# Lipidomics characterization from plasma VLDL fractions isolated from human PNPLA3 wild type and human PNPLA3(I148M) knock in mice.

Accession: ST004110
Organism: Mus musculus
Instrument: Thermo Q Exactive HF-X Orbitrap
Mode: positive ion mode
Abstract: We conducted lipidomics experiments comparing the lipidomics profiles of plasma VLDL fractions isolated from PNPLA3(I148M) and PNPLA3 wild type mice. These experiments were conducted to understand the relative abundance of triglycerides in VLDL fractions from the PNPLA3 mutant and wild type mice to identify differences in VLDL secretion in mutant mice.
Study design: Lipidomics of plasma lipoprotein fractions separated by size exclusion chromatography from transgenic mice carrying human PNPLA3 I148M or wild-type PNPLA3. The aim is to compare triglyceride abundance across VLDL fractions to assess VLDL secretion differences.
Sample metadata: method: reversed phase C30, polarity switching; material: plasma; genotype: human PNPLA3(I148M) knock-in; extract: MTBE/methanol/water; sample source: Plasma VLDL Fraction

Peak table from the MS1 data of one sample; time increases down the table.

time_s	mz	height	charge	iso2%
1298	919.844	8.6e5	1	-
1298	932.830	8.1e5	1	-
1298	219.453	7.3e5	-	-
1298	1033.914	5.9e5	1	-
1298	918.845	5.0e5	-	-
1298	359.167	4.7e5	-	-
1298	344.228	4.2e5	-	-
1298	995.802	2.9e5	-	-
1298	998.815	2.7e5	-	-
1298	265.166	2.6e5	-	-
1298	248.187	2.6e5	-	-
1298	255.218	2.5e5	-	-
1298	390.298	2.4e5	-	-
1298	791.689	2.3e5	-	-
1298	385.293	2.2e5	-	-
1298	638.627	1.9e5	-	-
1298	765.719	1.8e5	-	-
1299	224.918	5.0e5	-	-
1299	381.352	4.0e5	-	-
1299	746.661	3.8e5	-	-
1299	785.688	3.5e5	-	-
1299	430.364	3.1e5	-	-
1299	556.442	3.0e5	-	-
1299	689.693	2.8e5	1	-
1299	549.537	2.5e5	-	-
1299	244.140	2.4e5	-	-
1299	255.085	2.3e5	-	-
1299	245.161	2.0e5	-	-
1299	301.486	1.9e5	-	-
1300	281.122	3.9e5	-	-
1300	212.698	2.7e5	-	-
1300	241.129	2.4e5	-	-
1300	964.833	2.4e5	-	-
1300	261.066	2.3e5	-	-
1300	301.162	2.1e5	-	-
1300	432.281	1.9e5	-	-
1301	409.255	4.1e5	-	-
1301	212.692	3.2e5	-	-
1301	637.624	2.9e5	-	-
1301	246.120	2.8e5	-	-
1301	898.785	2.4e5	-	-
1301	212.943	2.2e5	-	-
1301	400.321	1.7e5	-	-
1302	364.342	3.8e5	-	-
1302	893.830	3.2e5	-	-
1302	703.686	2.6e5	-	-
1302	469.393	2.2e5	-	-
1302	212.176	2.2e5	-	-
1303	257.226	9.2e5	-	-
1303	215.180	7.5e5	-	-
1303	259.242	7.3e5	-	-
1303	882.798	7.2e5	1	-
1303	219.211	5.9e5	-	-
1303	287.273	5.3e5	-	-
1303	217.195	4.3e5	-	-
1303	729.658	3.7e5	-	-
1303	261.258	3.3e5	-	-
1303	551.503	3.2e5	-	-
1303	201.160	3.1e5	-	-
1303	255.075	2.9e5	-	-
1303	278.269	2.7e5	-	-
1303	248.124	2.6e5	-	-
1303	829.725	2.6e5	-	-
1303	371.102	2.5e5	-	-
1303	283.187	2.2e5	-	-
1303	561.572	2.1e5	-	-
1303	222.171	1.9e5	-	-
1303	377.326	7.1e5	-	-
1303	735.548	7.1e5	1	-
1303	895.810	5.7e5	-	-
1303	203.179	5.6e5	-	-
1303	233.226	5.3e5	-	-
1303	247.242	5.1e5	-	-
1303	243.109	4.2e5	-	-
1303	226.951	3.4e5	-	-
1303	289.162	3.3e5	-	-
1303	273.257	3.2e5	-	-
1303	386.378	2.8e5	-	-
1303	235.130	2.6e5	-	-
1303	239.104	2.4e5	-	-
1303	311.145	2.0e5	-	-
1303	274.151	1.7e5	-	-
1304	201.164	3.8e5	-	-
1304	432.238	2.5e5	-	-
1304	770.646	2.1e5	-	-
1304	295.213	2.1e5	-	-
1304	408.332	2.1e5	-	-
1304	277.202	1.9e5	-	-
1304	313.288	1.9e5	-	-
1305	790.686	6.4e5	-	-
1305	934.825	5.2e5	1	-
1305	483.409	4.3e5	-	-
1305	309.130	2.6e5	-	-
1305	293.270	2.6e5	-	-
1305	542.427	2.5e5	-	-
1305	265.003	2.4e5	-	-
1305	281.160	2.0e5	-	-
1305	262.050	1.9e5	-	-
1305	204.159	1.6e5	-	-
1305	269.161	1.6e5	-	-
1306	498.400	5.0e5	-	-
1306	231.135	2.8e5	-	-
1306	591.565	2.8e5	-	-
1306	675.658	2.6e5	-	-
1306	438.228	2.6e5	-	-
1306	227.187	2.3e5	-	-
1306	859.761	2.3e5	-	-
1306	248.135	2.2e5	-	-
1306	252.145	1.7e5	-	-
1306	209.165	1.7e5	-	-
1306	257.114	1.7e5	-	-
1307	830.802	2.3e5	-	-
1307	875.755	2.2e5	-	-
1307	268.102	1.9e5	-	-
1307	1071.939	1.8e5	-	-
1308	884.805	3.5e5	1	-
1308	325.162	2.1e5	-	-
1308	1126.121	1.7e5	-	-
1309	409.312	3.4e5	-	-
1309	213.110	3.2e5	-	-
1309	1004.863	2.9e5	-	-
1309	283.224	2.7e5	-	-
1309	443.183	2.6e5	-	-
1309	219.145	2.6e5	-	-
1309	365.136	2.4e5	-	-
1309	266.173	2.4e5	-	-
1309	757.692	2.0e5	-	-
1309	680.579	2.0e5	-	-
1309	212.176	1.8e5	-	-
1309	307.249	1.7e5	-	-
1309	337.234	1.7e5	-	-
1309	266.196	1.6e5	-	-
1309	735.639	1.6e5	-	-
1310	255.106	7.5e5	-	-
1310	355.282	6.4e5	-	-
1310	917.837	6.0e5	-	-
1310	747.523	5.5e5	-	-
1310	374.303	3.8e5	-	-
1310	406.329	3.5e5	-	-
1310	940.834	3.4e5	-	-
1310	399.308	3.0e5	-	-
1310	299.110	3.0e5	-	-
1310	341.266	2.9e5	-	-
1310	270.142	2.0e5	-	-
1310	231.120	1.7e5	-	-
1310	323.145	1.6e5	-	-
1310	376.318	5.3e5	-	-
1310	989.864	2.0e5	-	-
1310	551.241	2.0e5	-	-
1310	669.559	1.9e5	-	-
1310	765.720	1.6e5	-	-
1310	329.193	1.6e5	-	-
1311	705.638	3.9e5	-	-
1311	215.079	3.9e5	-	-
1311	858.792	3.7e5	-	-
1311	685.436	3.0e5	-	-
1311	785.690	2.5e5	-	-
1311	895.774	2.5e5	-	-
1311	739.574	2.1e5	-	-
1311	415.303	2.0e5	-	-
1311	308.243	1.8e5	-	-
1311	263.081	1.6e5	-	-
1312	250.178	8.3e5	-	-
1312	395.368	4.7e5	-	-
1312	1007.865	3.1e5	-	-
1312	350.266	2.9e5	-	-
1312	786.688	2.9e5	-	-
1312	272.155	2.7e5	-	-
1312	345.188	2.4e5	-	-
1312	344.176	2.4e5	-	-
1312	443.334	2.2e5	-	-
1312	287.147	1.9e5	-	-
1312	373.183	1.8e5	-	-
1312	733.590	1.7e5	-	-
1312	726.611	1.7e5	-	-
1312	1098.090	1.6e5	-	-
1312	1043.030	1.5e5	-	-
1313	978.849	5.2e5	1	-
1313	392.313	3.2e5	-	-
1313	915.822	2.1e5	-	-
1313	886.820	1.7e5	-	-
1313	453.398	1.5e5	-	-
1314	280.176	1.8e5	-	-
1315	239.127	6.4e5	-	-
1315	213.160	6.1e5	-	-
1315	229.155	4.4e5	-	-
1315	512.301	3.4e5	-	-
1316	282.279	8.3e5	-	-
1316	333.300	6.9e5	-	-
1316	331.113	6.5e5	-	-
1316	278.269	4.5e5	-	-
1316	277.128	4.1e5	-	-
1316	309.228	3.8e5	-	-
1316	211.180	3.8e5	-	-
1316	563.534	3.8e5	-	-
1316	351.330	3.2e5	-	-
1317	916.833	8.7e5	-	-
1317	336.326	6.0e5	-	-
1317	285.257	5.9e5	-	-
1317	281.136	5.9e5	-	-
